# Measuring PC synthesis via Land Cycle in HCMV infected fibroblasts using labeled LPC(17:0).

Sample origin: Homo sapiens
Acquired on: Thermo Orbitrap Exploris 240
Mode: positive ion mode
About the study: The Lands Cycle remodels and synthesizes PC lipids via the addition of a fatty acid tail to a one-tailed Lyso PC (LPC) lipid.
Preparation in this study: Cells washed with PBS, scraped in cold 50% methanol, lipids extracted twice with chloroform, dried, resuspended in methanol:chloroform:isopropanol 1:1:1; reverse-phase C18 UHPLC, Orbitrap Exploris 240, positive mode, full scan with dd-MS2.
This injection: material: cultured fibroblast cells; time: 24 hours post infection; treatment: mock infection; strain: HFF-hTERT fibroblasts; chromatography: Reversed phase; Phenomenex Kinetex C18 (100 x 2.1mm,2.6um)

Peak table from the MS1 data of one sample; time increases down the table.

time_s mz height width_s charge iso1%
403 342.997 7.7e5 3 - -
403 371.065 6.7e5 4 - -
403 484.269 3.1e5 60 - -
403 399.060 2.3e5 2 - -
404 1235.798 8.6e5 6 1 82
404 933.546 7.9e5 3 1 58
404 433.083 6.3e5 4 1 23
404 651.535 4.8e5 4 - -
404 878.648 3.5e5 5 - -
404 829.678 3.4e5 2 - -
404 771.515 3.2e5 2 - -
404 828.610 3.0e5 9 - -
405 766.562 5.8e5 2 - -
405 632.528 4.3e5 3 - -
405 594.486 2.5e5 4 - -
405 676.491 5.7e5 7 - -
405 828.548 3.8e5 7 - -
406 932.531 3.9e5 11 - -
406 1076.842 7.7e5 4 2 132
407 793.544 8.9e5 9 1 48
407 1612.114 7.7e5 5 1 113
407 766.648 6.0e5 4 - -
407 1065.848 6.0e5 5 2 121
407 1429.130 4.7e5 4 - -
407 771.619 4.6e5 6 - -
407 804.605 3.5e5 6 - -
408 1590.130 6.8e5 4 1 126
408 484.269 4.1e5 5 - -
408 466.259 2.2e5 9 - -
408 743.586 7.5e5 7 1 72
409 787.528 9.1e5 11 - -
409 826.595 4.0e5 17 - -
410 520.508 2.8e5 5 - -
410 918.606 9.7e5 4 - -
410 897.547 5.9e5 2 - -
410 688.492 5.5e5 6 - -
410 774.563 5.0e5 4 - -
410 801.582 4.5e5 4 - -
410 601.523 4.3e5 6 - -
410 493.408 3.1e5 9 - -
411 1410.110 8.9e5 3 - -
411 913.579 7.2e5 4 - -
411 636.496 6.0e5 6 - -
411 810.600 5.7e5 4 - -
411 418.259 4.5e5 52 - -
411 875.566 4.4e5 4 - -
411 750.508 3.8e5 4 - -
411 935.561 9.2e5 3 - -
411 535.397 7.9e5 9 1 41
411 702.507 6.8e5 7 - -
411 653.551 6.6e5 4 - -
411 572.489 5.7e5 6 - -
411 727.037 4.9e5 3 2 109
411 688.527 4.4e5 9 - -
412 854.570 7.7e5 8 - -
412 1283.796 5.6e5 4 - -
412 338.342 3.7e5 9 - -
413 600.520 8.0e5 11 - -
413 399.178 3.7e5 9 - -
413 806.492 3.6e5 2 - -
414 376.212 4.7e5 10 - -
414 936.565 4.1e5 5 - -
414 611.184 4.0e5 5 - -
414 718.030 3.7e5 5 - -
415 478.316 4.3e5 11 - -
415 729.023 3.7e5 5 - -
415 690.543 9.9e5 11 1 46
415 766.596 8.1e5 8 1 67
415 834.526 8.1e5 10 1 51
415 804.609 5.6e5 9 1 61
415 752.576 4.7e5 7 - -
415 793.555 4.4e5 6 - -
415 828.611 3.7e5 5 - -
415 441.225 3.7e5 4 - -
415 285.298 3.1e5 6 - -
416 796.507 9.1e5 7 1 57
416 811.530 6.9e5 12 - -
416 767.537 6.7e5 6 - -
416 532.470 6.4e5 3 - -
416 651.566 4.6e5 4 - -
416 834.585 3.9e5 5 - -
416 880.507 2.7e5 4 - -
417 831.572 8.6e5 8 - -
417 1249.814 7.6e5 5 1 102
417 686.200 7.0e5 8 - -
417 693.613 6.2e5 6 - -
417 798.564 3.8e5 4 - -
417 799.567 3.6e5 4 - -
418 643.570 3.0e5 6 - -
418 809.578 7.6e5 5 - -
419 549.487 5.5e5 6 - -
419 786.502 5.4e5 2 - -
419 832.575 4.6e5 6 - -
419 628.550 8.2e5 6 - -
419 829.556 5.3e5 4 - -
419 1496.068 4.4e5 3 - -
419 816.504 4.0e5 4 - -
419 1463.089 3.8e5 6 - -
419 702.543 3.5e5 4 - -
420 786.529 4.8e5 9 - -
420 418.259 4.7e5 4 - -
421 770.508 9.8e5 6 1 62
421 678.543 8.2e5 11 - -
421 1488.097 7.0e5 7 1 101
421 741.054 6.8e5 4 - -
421 1476.094 5.5e5 5 - -
421 739.572 7.9e5 6 - -
421 1120.811 7.0e5 3 - -
421 1487.088 4.7e5 8 - -
422 857.586 4.1e5 3 - -
422 677.583 4.0e5 6 - -
424 792.610 9.2e5 11 - -
424 762.602 8.8e5 6 - -
424 716.557 7.4e5 6 - -
424 714.544 5.4e5 9 - -
426 678.507 9.3e5 9 - -
426 436.269 8.6e5 10 - -
426 376.212 8.0e5 11 - -
426 1522.084 9.8e5 6 - -
426 512.503 7.5e5 2 - -
428 394.222 7.3e5 25 - -
428 915.595 6.5e5 4 - -
429 1523.088 7.6e5 6 - -
429 860.540 5.1e5 5 - -
429 780.612 4.9e5 4 - -
429 777.547 9.3e5 11 - -
429 856.584 9.0e5 14 - -
429 828.551 8.9e5 16 - -
429 554.514 8.6e5 3 - -
430 1475.088 9.7e5 7 - -
430 770.062 7.8e5 2 - -
430 599.504 7.8e5 3 - -
430 418.259 5.4e5 6 - -
431 758.221 9.1e5 34 1 70
431 1518.138 8.1e5 9 - -
431 1280.857 7.3e5 4 - -
431 802.557 5.3e5 6 - -
431 745.497 6.9e5 5 - -
431 1478.115 6.7e5 7 1 71
431 903.595 5.7e5 4 - -
431 811.530 4.6e5 4 - -
432 913.577 8.9e5 4 - -
433 1357.833 9.7e5 5 1 57
433 606.553 7.4e5 13 - -
433 1572.104 6.0e5 4 - -
433 925.577 4.1e5 5 - -
434 834.525 9.7e5 10 - -
434 1581.104 9.3e5 9 - -
434 1335.852 8.2e5 4 1 121
434 854.567 7.4e5 5 1 71
434 1579.077 7.2e5 7 - -
434 1567.152 6.7e5 6 - -
434 715.547 5.7e5 6 - -
434 1542.142 5.7e5 5 - -
434 1534.083 5.2e5 7 - -
435 1604.098 8.4e5 6 - -
435 625.519 7.4e5 2 - -
435 1512.101 7.2e5 7 1 127
435 826.596 5.5e5 4 - -
435 285.298 5.4e5 4 - -
435 1602.086 4.7e5 10 - -
435 742.570 4.2e5 4 - -
436 415.037 9.0e5 4 - -
436 1532.077 7.6e5 7 - -
436 685.204 7.0e5 42 - -
436 770.510 6.5e5 3 - -
437 1578.071 9.6e5 5 - -
437 698.512 7.2e5 5 - -
437 805.616 6.4e5 3 - -
437 891.679 5.9e5 10 1 56
437 670.597 5.4e5 17 - -
437 540.535 5.1e5 6 - -
437 1526.112 5.1e5 7 - -
437 760.220 3.1e5 3 - -
437 281.051 8.3e5 3 - -
438 728.604 9.2e5 4 - -
438 750.582 8.7e5 6 - -
438 385.274 4.4e5 2 - -
438 1582.108 4.1e5 5 - -
439 802.535 4.6e5 2 - -
439 478.389 4.1e5 6 - -
439 738.539 3.0e5 4 - -
439 1251.829 9.7e5 4 1 83
439 526.293 8.8e5 6 - -
439 804.612 8.4e5 6 - -
439 868.642 5.7e5 5 - -
440 1531.153 5.1e5 5 - -
440 1128.738 6.4e5 4 1 78
440 209.117 4.2e5 7 - -
441 644.574 9.6e5 6 - -
441 615.539 6.4e5 4 - -
441 740.557 6.4e5 12 - -
441 1570.092 5.6e5 10 - -
441 1522.091 5.3e5 4 - -
441 418.259 4.3e5 7 - -
442 788.598 7.6e5 10 - -
442 361.274 7.1e5 7 - -
442 1533.091 7.8e5 12 - -
442 257.267 4.5e5 12 - -
443 358.201 9.5e5 27 - -
443 1505.074 7.7e5 3 - -
443 778.606 7.5e5 4 - -
443 1277.847 4.5e5 4 - -
443 478.316 5.7e5 9 - -
444 1538.079 9.4e5 4 1 82
445 807.637 7.2e5 8 - -
445 780.589 7.2e5 6 - -
446 564.516 9.3e5 5 - -
448 1468.924 9.0e5 4 1 101
448 1485.948 7.4e5 4 1 110
448 583.508 6.9e5 3 - -
450 764.573 9.6e5 3 - -
450 1550.133 8.8e5 5 - -
451 829.678 9.7e5 4 - -
451 688.527 9.5e5 4 - -
453 828.576 8.5e5 5 - -
453 436.270 5.5e5 7 - -
454 731.579 1.0e6 7 - -
454 785.085 8.0e5 8 - -
454 564.535 6.3e5 2 - -
455 392.288 6.2e5 12 - -
455 418.259 5.3e5 2 - -
456 771.638 9.8e5 4 - -
456 809.084 8.2e5 6 - -
456 1594.177 7.3e5 4 - -
457 266.284 7.4e5 2 - -
457 1534.177 6.7e5 4 - -
457 780.591 6.7e5 11 - -
457 798.094 8.9e5 9 - -
457 1518.084 7.3e5 3 - -
457 825.559 4.6e5 7 - -
458 714.542 5.5e5 9 - -
459 1550.115 8.3e5 6 - -
459 869.676 7.1e5 3 - -
459 705.589 4.7e5 5 - -
459 1540.120 4.0e5 4 - -
460 824.558 7.9e5 8 - -
460 970.719 6.3e5 4 - -
460 831.639 5.0e5 13 - -
460 756.589 4.9e5 6 - -
460 504.309 4.7e5 5 - -
460 799.543 3.2e5 5 - -
461 843.594 7.8e5 12 - -
461 876.570 7.6e5 9 - -
461 480.308 6.9e5 4 - -
461 807.572 6.0e5 6 - -
461 819.576 3.2e5 3 - -
461 813.549 8.3e5 13 - -
461 338.342 5.5e5 18 - -
461 839.565 4.2e5 10 - -
462 552.535 6.7e5 4 - -
462 704.579 5.8e5 7 - -
462 654.652 4.2e5 4 - -
462 754.536 8.6e5 13 1 57
462 1542.144 4.7e5 5 - -
462 877.575 3.3e5 5 - -
463 1564.135 4.9e5 6 - -
463 780.553 4.9e5 13 - -
463 806.605 4.2e5 12 - -
463 1125.799 3.8e5 3 - -
463 639.660 3.6e5 3 - -
463 582.509 3.1e5 6 - -
463 520.363 2.2e5 4 - -
464 858.598 8.0e5 10 - -
464 815.562 7.4e5 8 - -
464 737.579 4.6e5 7 - -
464 743.575 3.5e5 12 - -
464 704.523 3.5e5 9 - -
465 1428.077 7.7e5 4 1 97
465 1496.104 5.9e5 4 1 86
465 1462.119 5.5e5 5 1 86
465 484.269 4.2e5 18 - -
465 1279.862 3.9e5 3 - -
465 1561.202 3.7e5 4 - -
465 1500.130 3.6e5 5 - -
465 478.389 3.3e5 16 - -
465 1477.142 3.2e5 2 - -
465 1539.154 3.2e5 10 - -
465 1485.106 3.1e5 6 1 112
465 827.663 2.2e5 2 - -
465 1172.743 4.4e5 4 - -
465 1470.088 4.1e5 2 - -
465 1494.089 4.1e5 7 - -
465 803.663 4.0e5 5 - -
465 1510.117 3.4e5 9 1 113
465 441.225 3.0e5 15 - -
465 1499.121 2.4e5 6 - -
466 1200.777 6.5e5 4 - -
466 561.524 6.4e5 5 - -
466 859.602 5.7e5 9 - -
466 746.507 5.0e5 4 - -
466 537.166 2.0e5 4 - -
467 820.586 5.0e5 15 - -
467 1476.138 4.3e5 4 - -
467 641.546 3.2e5 4 - -
467 756.590 3.0e5 4 - -
467 1235.907 4.3e5 5 1 70
467 1454.094 3.6e5 5 1 75
467 1173.747 2.4e5 3 - -
467 761.220 1.9e5 7 - -
468 1182.767 6.7e5 4 1 64
468 781.620 6.5e5 8 - -
468 778.618 4.5e5 7 - -
468 819.594 3.7e5 7 - -
468 1472.106 3.7e5 5 1 128
468 636.592 2.1e5 4 - -
468 762.529 5.3e5 7 - -
468 834.525 2.6e5 5 - -
469 502.293 6.9e5 5 1 35
469 781.555 3.5e5 10 - -
469 279.159 2.1e5 7 - -
470 489.225 1.7e5 8 - -
470 493.408 4.9e5 9 - -
470 285.298 4.7e5 18 - -
470 1194.817 4.0e5 5 - -
470 742.537 3.0e5 6 - -
470 361.274 2.5e5 4 - -
471 837.548 3.4e5 10 - -
471 816.549 2.9e5 3 - -
472 822.598 9.5e5 9 - -
472 782.650 8.1e5 4 1 44
472 399.178 4.2e5 14 - -
472 554.550 3.6e5 4 - -
472 887.635 3.0e5 12 - -
472 1547.119 1.9e5 3 - -
472 568.565 1.9e5 4 - -
472 822.658 5.9e5 7 - -
472 772.523 5.3e5 5 - -
472 1504.113 4.6e5 7 - -
472 600.520 3.5e5 27 - -
472 1528.112 3.1e5 5 - -
472 698.255 2.5e5 9 - -
472 395.226 2.3e5 6 - -
472 1110.787 2.0e5 5 - -
472 520.363 1.9e5 7 - -
472 450.358 1.8e5 5 - -
473 835.667 8.6e5 12 1 77
473 719.540 1.9e5 6 - -
473 607.434 5.6e5 4 - -
473 1160.801 4.5e5 6 1 92
473 704.579 3.3e5 13 - -
473 796.522 3.0e5 6 - -
473 1574.126 2.7e5 5 - -
473 624.236 2.2e5 7 - -
475 613.515 4.8e5 5 1 58
475 1533.165 4.4e5 4 - -
475 1529.113 3.4e5 4 - -
475 823.667 8.0e5 8 1 68
475 1520.106 5.9e5 4 - -
475 802.575 5.7e5 2 - -
475 1530.137 5.4e5 3 1 100
475 1536.120 5.2e5 7 - -
475 588.532 4.8e5 4 - -
475 1505.117 4.4e5 5 - -
475 1546.116 4.3e5 5 - -
475 1387.870 4.0e5 6 - -
476 850.632 8.9e5 7 1 72
476 1508.163 7.6e5 3 - -
476 968.701 7.6e5 4 1 54
476 1582.173 4.7e5 9 - -
476 667.671 7.3e5 5 - -
476 1474.123 5.2e5 4 1 93
476 784.524 3.1e5 6 - -
477 1543.153 6.8e5 4 - -
477 1144.769 6.3e5 3 1 44
477 1293.878 4.2e5 4 1 128
477 744.559 3.9e5 6 - -
477 1542.171 3.3e5 8 - -
478 1584.191 6.8e5 6 1 89
478 808.667 6.7e5 5 - -
478 1580.159 6.6e5 4 1 94
478 1550.210 4.9e5 4 - -
478 1550.132 4.7e5 4 - -
478 1525.137 3.3e5 7 - -
478 313.274 3.0e5 4 - -
478 735.609 9.6e5 9 1 32
478 1579.236 9.2e5 4 - -
478 531.444 6.3e5 5 - -
478 523.472 6.0e5 4 - -
478 1600.221 5.8e5 6 1 125
478 831.695 5.6e5 12 - -
478 1170.784 5.0e5 4 - -
478 837.666 4.9e5 6 - -
478 1365.897 4.1e5 4 - -
478 209.117 4.0e5 15 - -
478 830.647 3.3e5 7 - -
478 563.465 3.0e5 5 - -
479 1148.803 6.7e5 5 1 84
479 827.576 5.7e5 8 - -
479 818.566 6.6e5 8 - -
479 642.603 4.4e5 4 - -
479 1073.856 3.3e5 2 - -
480 784.621 9.7e5 7 - -
480 530.441 9.5e5 16 - -
480 800.108 9.4e5 7 - -
480 841.642 6.5e5 13 - -
480 811.132 3.0e5 5 - -
481 832.655 9.7e5 6 - -
481 822.124 5.8e5 4 - -
481 1561.197 5.6e5 7 - -
